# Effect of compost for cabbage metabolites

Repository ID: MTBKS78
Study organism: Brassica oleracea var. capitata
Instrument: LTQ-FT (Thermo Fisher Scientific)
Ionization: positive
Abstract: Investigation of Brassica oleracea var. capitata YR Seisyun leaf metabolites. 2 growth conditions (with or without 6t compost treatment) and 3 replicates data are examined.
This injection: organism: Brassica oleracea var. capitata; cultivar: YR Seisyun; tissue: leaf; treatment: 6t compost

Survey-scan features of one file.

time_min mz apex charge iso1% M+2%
2.78 405.219 7.7e3 - - -
2.84 811.901 2.2e4 - - -
2.84 551.352 1.5e4 - - -
2.84 1080.887 1.2e4 - - -
2.84 376.046 8.2e3 - - -
3.10 625.276 4.7e4 - - -
3.10 1118.724 4.5e4 - - -
3.10 1360.762 3.3e4 2 164 -
3.10 641.271 2.8e4 - - -
3.10 834.409 2.8e4 2 60 -
3.10 405.209 2.7e4 - - -
3.10 1114.553 2.5e4 1 97 -
3.10 1123.719 2.0e4 - - -
3.10 405.460 2.0e4 - - -
3.10 304.636 1.9e4 2 46 -
3.10 304.646 1.8e4 - - -
3.10 154.001 1.8e4 - - -
3.10 551.352 1.6e4 - - -
3.10 153.998 1.5e4 - - -
3.10 1080.555 1.4e4 - - -
3.10 570.325 1.2e4 2 95 -
3.10 405.451 1.2e4 - - -
3.10 309.986 1.2e4 - - -
3.10 818.370 1.2e4 - - -
3.10 818.898 9.2e3 - - -
3.10 154.999 8.2e3 - - -
3.10 1101.556 8.1e3 - - -
3.10 613.275 7.5e3 - - -
3.13 235.176 4.5e4 - - -
3.13 304.634 4.0e4 2 22 -
3.13 405.199 3.5e4 - - -
3.13 235.183 3.4e4 - - -
3.13 405.447 3.1e4 - - -
3.13 1101.618 2.8e4 1 68 24
3.13 405.202 2.4e4 - - -
3.13 818.396 2.0e4 - - -
3.13 269.948 1.9e4 - - -
3.13 154.997 1.4e4 - - -
3.13 378.025 1.2e4 - - -
3.13 223.501 1.0e4 - - -
3.13 265.949 9.1e3 - - -
3.13 1125.612 8.1e3 - - -
3.13 611.300 7.4e3 - - -
3.16 304.643 2.6e4 - - -
3.37 610.274 3.0e4 - - -
3.37 405.198 2.0e4 - - -
3.37 405.202 1.2e4 - - -
3.50 609.229 7.6e3 - - -
3.54 309.005 4.3e4 - - -
3.54 310.003 2.4e4 - - -
3.54 1124.722 1.3e4 - - -
3.57 154.000 1.4e4 - - -
3.57 305.143 8.3e3 - - -
3.59 405.196 2.7e4 - - -
3.59 405.447 1.9e4 - - -
3.59 380.033 1.8e4 1 42 -
3.59 1080.890 1.6e4 - - -
3.59 551.353 1.4e4 - - -
3.59 1362.769 1.3e4 - - -
3.59 1116.059 1.2e4 - - -
3.59 811.877 1.2e4 - - -
3.59 811.342 1.1e4 - - -
3.59 1102.619 1.1e4 1 44 -
3.59 153.998 1.0e4 - - -
3.59 308.997 1.0e4 - - -
3.59 313.992 9.5e3 - - -
3.59 376.043 8.3e3 - - -
3.64 236.185 2.4e4 - - -
3.64 378.029 9.1e3 - - -
3.66 609.238 4.7e4 1 23 -
3.66 810.841 3.4e4 - - -
3.66 235.183 3.4e4 - - -
3.66 1360.763 3.3e4 - - -
3.66 380.032 2.6e4 1 29 -
3.66 405.210 2.2e4 2 28 -
3.66 154.001 1.9e4 - - -
3.66 405.461 1.8e4 - - -
3.66 377.041 1.6e4 - - -
3.66 307.989 1.6e4 - - -
3.66 311.999 1.5e4 - - -
3.66 154.999 9.5e3 - - -
3.66 810.477 8.8e3 2 80 -
3.66 1217.520 8.7e3 1 77 -
3.66 812.922 8.5e3 - - -
3.66 1361.716 7.8e3 - - -
3.75 810.455 2.7e4 1 45 -
3.75 154.000 1.5e4 - - -
3.75 309.986 1.3e4 - - -
3.75 835.412 9.8e3 - - -
3.75 405.451 9.4e3 - - -
3.75 378.040 8.2e3 - - -
3.77 1101.617 1.3e4 - - -
3.77 570.326 1.0e4 - - -
3.77 1495.785 8.5e3 - - -
3.80 811.901 1.7e4 - - -
3.80 818.398 1.5e4 - - -
3.80 305.135 9.2e3 - - -
3.80 405.204 8.9e3 - - -
3.87 1123.649 2.1e4 - - -
3.99 304.641 4.9e4 - - -
3.99 1101.632 2.6e4 - - -
3.99 405.209 2.3e4 - - -
3.99 810.842 2.1e4 - - -
3.99 377.041 1.9e4 - - -
3.99 304.636 1.9e4 - - -
3.99 405.460 1.8e4 - - -
3.99 203.096 9.4e3 - - -
3.99 405.455 8.9e3 - - -
3.99 1102.773 8.4e3 - - -
3.99 1336.876 7.9e3 - - -
3.99 265.949 7.7e3 - - -
4.02 405.196 3.3e4 2 35 -
4.02 304.634 3.2e4 - - -
4.02 812.420 2.8e4 - - -
4.02 405.447 2.7e4 - - -
4.02 308.006 2.6e4 - - -
4.02 1362.266 2.6e4 - - -
4.02 641.271 2.2e4 - - -
4.02 311.988 2.1e4 - - -
4.02 311.992 2.1e4 - - -
4.02 612.290 1.8e4 - - -
4.02 1102.621 1.7e4 - - -
4.02 405.201 1.6e4 2 73 -
4.02 313.992 1.6e4 - - -
4.02 376.029 1.3e4 - - -
4.02 154.997 1.3e4 - - -
4.02 153.998 1.3e4 - - -
4.02 818.898 1.2e4 - - -
4.02 626.279 1.2e4 - - -
4.02 550.836 1.1e4 - - -
4.02 405.452 1.1e4 - - -
4.02 265.952 1.0e4 - - -
4.02 818.369 9.9e3 2 59 -
4.02 834.392 9.0e3 - - -
4.02 154.998 8.3e3 - - -
4.02 117.589 7.7e3 - - -
4.02 223.505 7.3e3 - - -
4.06 236.184 2.4e4 - - -
4.21 405.211 3.7e4 - - -
4.21 311.992 3.6e4 - - -
4.21 405.462 3.4e4 - - -
4.21 154.001 3.1e4 - - -
4.21 304.645 2.5e4 - - -
4.21 117.591 1.4e4 - - -
4.21 154.002 1.3e4 - - -
4.21 570.829 1.2e4 - - -
4.21 203.096 1.2e4 - - -
4.21 153.999 1.2e4 - - -
4.21 405.221 1.2e4 - - -
4.21 154.998 1.1e4 - - -
4.21 405.468 9.8e3 - - -
4.21 309.986 9.1e3 - - -
4.21 829.395 8.6e3 - - -
4.21 308.978 7.8e3 - - -
4.24 609.239 4.9e4 1 17 -
4.24 540.612 3.8e4 3 72 -
4.24 304.637 2.3e4 2 47 -
4.24 405.196 2.3e4 2 29 -
4.24 405.447 1.8e4 - - -
4.24 269.948 1.7e4 - - -
4.24 307.989 1.7e4 - - -
4.24 405.201 1.3e4 2 49 -
4.24 579.273 1.3e4 - - -
4.24 154.001 1.3e4 - - -
4.24 609.314 1.3e4 - - -
4.24 236.182 9.5e3 - - -
4.24 405.217 8.8e3 - - -
4.28 625.276 4.3e4 1 44 -
4.28 1360.763 2.7e4 2 159 -
4.28 812.421 2.6e4 - - -
4.28 380.032 2.5e4 - - -
4.28 1114.554 2.4e4 - - -
4.28 834.409 1.3e4 2 124 -
4.28 1080.556 1.0e4 - - -
4.28 405.451 8.8e3 - - -
4.28 154.999 8.4e3 - - -
4.51 265.954 1.9e4 - - -
4.57 540.612 3.0e4 - - -
4.57 269.948 9.1e3 - - -
4.73 236.182 9.0e3 - - -
4.79 540.946 1.9e4 - - -
4.79 657.266 1.1e4 - - -
4.79 818.898 8.4e3 - - -
4.81 309.991 4.3e4 1 19 41
4.81 818.916 3.9e4 - - -
4.81 610.260 3.4e4 - - -
4.81 1115.556 2.7e4 - - -
4.81 304.634 2.2e4 - - -
4.81 405.196 2.0e4 - - -
4.81 405.447 1.7e4 - - -
4.81 309.001 1.7e4 - - -
4.81 834.911 1.6e4 - - -
4.81 1101.616 1.4e4 - - -
4.81 405.200 1.3e4 - - -
4.81 153.998 1.2e4 - - -
4.81 307.989 1.0e4 - - -
4.81 1081.225 9.5e3 - - -
4.81 570.325 9.4e3 - - -
4.81 821.390 8.1e3 - - -
4.81 265.952 8.0e3 - - -
